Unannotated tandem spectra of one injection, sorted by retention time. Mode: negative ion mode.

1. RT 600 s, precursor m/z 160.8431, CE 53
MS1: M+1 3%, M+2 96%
| ProductMz | Abund |
| :--- | :--- |
| 66.246 | 0.30 |
| 69.626 | 0.39 |
| 71.188 | 0.29 |
| 80.390 | 0.29 |
| 93.488 | 0.28 |
| 112.427 | 0.32 |
| 116.507 | 0.33 |
| 130.823 | 0.32 |
| 143.546 | 0.32 |
| 160.844 | 1.00 |

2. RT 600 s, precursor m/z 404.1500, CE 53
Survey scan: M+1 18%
| ProductMz | Abund |
| :--- | :--- |
| 73.012 | 0.30 |
| 74.025 | 0.40 |
| 88.890 | 0.26 |
| 91.993 | 1.00 |
| 94.938 | 0.32 |
| 115.854 | 0.29 |
| 143.048 | 0.52 |
| 234.915 | 0.27 |
| 404.151 | 0.85 |

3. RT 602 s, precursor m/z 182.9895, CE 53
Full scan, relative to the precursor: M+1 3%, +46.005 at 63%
| ProductMz | Abund |
| :--- | :--- |
| 68.996 | 1.00 |
| 112.987 | 0.26 |

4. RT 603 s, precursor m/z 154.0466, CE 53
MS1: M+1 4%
| ProductMz | Abund |
| :--- | :--- |
| 56.679 | 0.53 |
| 84.963 | 0.59 |
| 91.992 | 1.00 |
| 121.289 | 0.61 |
| 134.676 | 0.59 |
| 145.121 | 0.65 |

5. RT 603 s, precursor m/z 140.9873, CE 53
| ProductMz | Abund |
| :--- | :--- |
| 53.038 | 0.85 |
| 56.698 | 0.82 |
| 104.927 | 1.00 |

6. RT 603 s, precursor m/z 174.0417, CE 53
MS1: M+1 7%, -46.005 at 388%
| ProductMz | Abund |
| :--- | :--- |
| 51.010 | 0.17 |
| 86.025 | 1.00 |
| 114.021 | 0.97 |
| 174.042 | 0.33 |

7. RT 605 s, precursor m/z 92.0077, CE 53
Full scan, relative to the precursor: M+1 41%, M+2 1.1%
| ProductMz | Abund |
| :--- | :--- |
| 55.409 | 0.80 |
| 56.057 | 0.90 |
| 64.235 | 0.91 |
| 65.623 | 0.97 |
| 65.880 | 0.96 |
| 69.404 | 0.97 |
| 83.108 | 1.00 |

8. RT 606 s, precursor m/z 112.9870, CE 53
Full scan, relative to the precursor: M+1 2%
| ProductMz | Abund |
| :--- | :--- |
| 68.996 | 1.00 |

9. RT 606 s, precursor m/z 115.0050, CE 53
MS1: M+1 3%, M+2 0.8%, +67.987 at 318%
| ProductMz | Abund |
| :--- | :--- |
| 71.014 | 1.00 |
| 74.085 | 0.11 |
| 78.979 | 0.10 |
| 115.005 | 0.16 |

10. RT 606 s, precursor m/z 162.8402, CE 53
| ProductMz | Abund |
| :--- | :--- |
| 90.987 | 0.06 |
| 91.990 | 0.12 |
| 104.998 | 0.07 |
| 111.153 | 0.06 |
| 162.840 | 1.00 |

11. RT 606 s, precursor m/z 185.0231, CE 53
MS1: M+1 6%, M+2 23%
| ProductMz | Abund |
| :--- | :--- |
| 57.847 | 0.54 |
| 60.200 | 0.52 |
| 65.741 | 0.53 |
| 68.996 | 1.00 |
| 83.021 | 0.58 |
| 84.400 | 0.54 |
| 123.223 | 0.56 |
| 124.220 | 0.66 |
| 178.278 | 0.66 |
| 178.347 | 0.70 |

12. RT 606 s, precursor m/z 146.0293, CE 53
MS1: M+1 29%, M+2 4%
| ProductMz | Abund |
| :--- | :--- |
| 66.238 | 0.64 |
| 69.307 | 0.70 |
| 74.025 | 0.76 |
| 91.991 | 1.00 |
| 120.376 | 0.72 |

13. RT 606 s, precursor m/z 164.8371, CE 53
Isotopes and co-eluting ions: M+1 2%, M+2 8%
| ProductMz | Abund |
| :--- | :--- |
| 50.933 | 0.12 |
| 55.981 | 0.13 |
| 162.868 | 0.17 |
| 164.837 | 1.00 |

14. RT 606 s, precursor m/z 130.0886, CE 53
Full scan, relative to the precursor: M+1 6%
| ProductMz | Abund |
| :--- | :--- |
| 78.105 | 0.25 |
| 79.037 | 0.22 |
| 88.041 | 0.29 |
| 130.089 | 1.00 |

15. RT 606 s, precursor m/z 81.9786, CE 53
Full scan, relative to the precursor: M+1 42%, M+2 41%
| ProductMz | Abund |
| :--- | :--- |
| 51.148 | 0.72 |
| 55.074 | 0.77 |
| 56.224 | 0.78 |
| 57.322 | 0.74 |
| 59.896 | 0.90 |
| 66.245 | 1.00 |
| 68.418 | 0.88 |

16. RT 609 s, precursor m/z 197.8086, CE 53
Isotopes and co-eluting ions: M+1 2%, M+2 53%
| ProductMz | Abund |
| :--- | :--- |
| 67.888 | 0.07 |
| 139.980 | 0.10 |
| 160.844 | 0.38 |
| 162.841 | 1.00 |
| 174.787 | 0.10 |
| 197.810 | 0.37 |

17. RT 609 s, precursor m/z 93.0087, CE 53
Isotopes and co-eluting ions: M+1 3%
| ProductMz | Abund |
| :--- | :--- |
| 50.064 | 0.30 |
| 65.015 | 0.89 |
| 75.888 | 0.44 |
| 93.010 | 1.00 |

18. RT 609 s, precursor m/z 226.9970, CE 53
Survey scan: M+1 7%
| ProductMz | Abund |
| :--- | :--- |
| 53.064 | 0.26 |
| 62.914 | 0.28 |
| 71.014 | 0.44 |
| 82.944 | 0.33 |
| 91.992 | 0.66 |
| 112.989 | 1.00 |
| 152.019 | 0.34 |
| 168.079 | 0.34 |
| 197.835 | 0.35 |

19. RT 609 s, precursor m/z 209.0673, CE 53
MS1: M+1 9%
| ProductMz | Abund |
| :--- | :--- |
| 52.368 | 0.49 |
| 53.409 | 0.53 |
| 55.483 | 0.45 |
| 56.651 | 0.51 |
| 62.495 | 0.47 |
| 63.844 | 0.48 |
| 91.991 | 1.00 |
| 132.333 | 0.62 |
| 154.748 | 0.52 |

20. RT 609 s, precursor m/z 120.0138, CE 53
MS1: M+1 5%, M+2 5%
| ProductMz | Abund |
| :--- | :--- |
| 66.073 | 0.46 |
| 70.585 | 0.43 |
| 91.991 | 1.00 |

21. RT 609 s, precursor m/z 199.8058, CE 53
| ProductMz | Abund |
| :--- | :--- |
| 82.024 | 0.65 |
| 91.992 | 1.00 |
| 162.841 | 0.74 |
| 164.838 | 0.82 |
| 172.170 | 0.61 |

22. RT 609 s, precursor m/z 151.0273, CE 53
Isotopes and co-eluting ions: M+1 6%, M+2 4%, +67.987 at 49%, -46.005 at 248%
| ProductMz | Abund |
| :--- | :--- |
| 65.999 | 0.30 |
| 108.022 | 1.00 |
| 127.076 | 0.31 |
| 151.028 | 0.96 |

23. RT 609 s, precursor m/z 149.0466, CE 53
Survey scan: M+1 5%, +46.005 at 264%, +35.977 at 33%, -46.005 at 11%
| ProductMz | Abund |
| :--- | :--- |
| 59.014 | 1.00 |
| 82.004 | 0.59 |
| 103.988 | 0.62 |
| 138.829 | 0.66 |
| 139.972 | 0.70 |
| 149.049 | 0.80 |

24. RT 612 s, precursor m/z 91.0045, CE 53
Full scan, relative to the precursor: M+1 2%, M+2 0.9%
| ProductMz | Abund |
| :--- | :--- |
| 55.165 | 0.77 |
| 56.022 | 0.86 |
| 70.347 | 0.97 |
| 71.507 | 0.90 |
| 72.014 | 0.89 |
| 82.067 | 1.00 |

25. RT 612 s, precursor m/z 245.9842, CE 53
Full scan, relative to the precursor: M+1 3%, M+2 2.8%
| ProductMz | Abund |
| :--- | :--- |
| 61.988 | 1.00 |
| 91.991 | 0.06 |

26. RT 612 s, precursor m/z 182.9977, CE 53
| ProductMz | Abund |
| :--- | :--- |
| 68.996 | 1.00 |
| 112.987 | 0.24 |

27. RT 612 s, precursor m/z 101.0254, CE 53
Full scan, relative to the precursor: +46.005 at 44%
| ProductMz | Abund |
| :--- | :--- |
| 53.901 | 0.23 |
| 68.945 | 0.23 |
| 91.992 | 1.00 |
| 101.025 | 0.25 |

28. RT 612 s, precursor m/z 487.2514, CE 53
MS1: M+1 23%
| ProductMz | Abund |
| :--- | :--- |
| 73.041 | 0.25 |
| 88.896 | 0.23 |
| 91.990 | 0.40 |
| 129.105 | 0.71 |
| 231.156 | 0.26 |
| 487.254 | 1.00 |

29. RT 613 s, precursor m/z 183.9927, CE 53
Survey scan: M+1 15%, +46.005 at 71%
| ProductMz | Abund |
| :--- | :--- |
| 64.006 | 0.11 |
| 68.996 | 1.00 |
| 70.000 | 0.50 |
| 76.046 | 0.12 |
| 91.989 | 0.24 |
| 91.994 | 0.12 |
| 113.991 | 0.19 |

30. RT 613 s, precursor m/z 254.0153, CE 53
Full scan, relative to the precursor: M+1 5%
| ProductMz | Abund |
| :--- | :--- |
| 61.988 | 1.00 |
| 79.958 | 0.12 |
| 91.990 | 0.11 |
| 91.995 | 0.07 |
| 106.046 | 0.07 |
| 188.849 | 0.07 |

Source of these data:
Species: Mus musculus
Instrument: Thermo Q Exactive Orbitrap
Run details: material: duodenum intestinal content; treatment: vehicle (saline); time: 4 h after injection; chromatography: HILIC; Merck SeQuant ZIC-HILIC (150 x 2.1 mm, 5 µm); sample source: Intestinal content; treatment group: Vehicle
Dataset: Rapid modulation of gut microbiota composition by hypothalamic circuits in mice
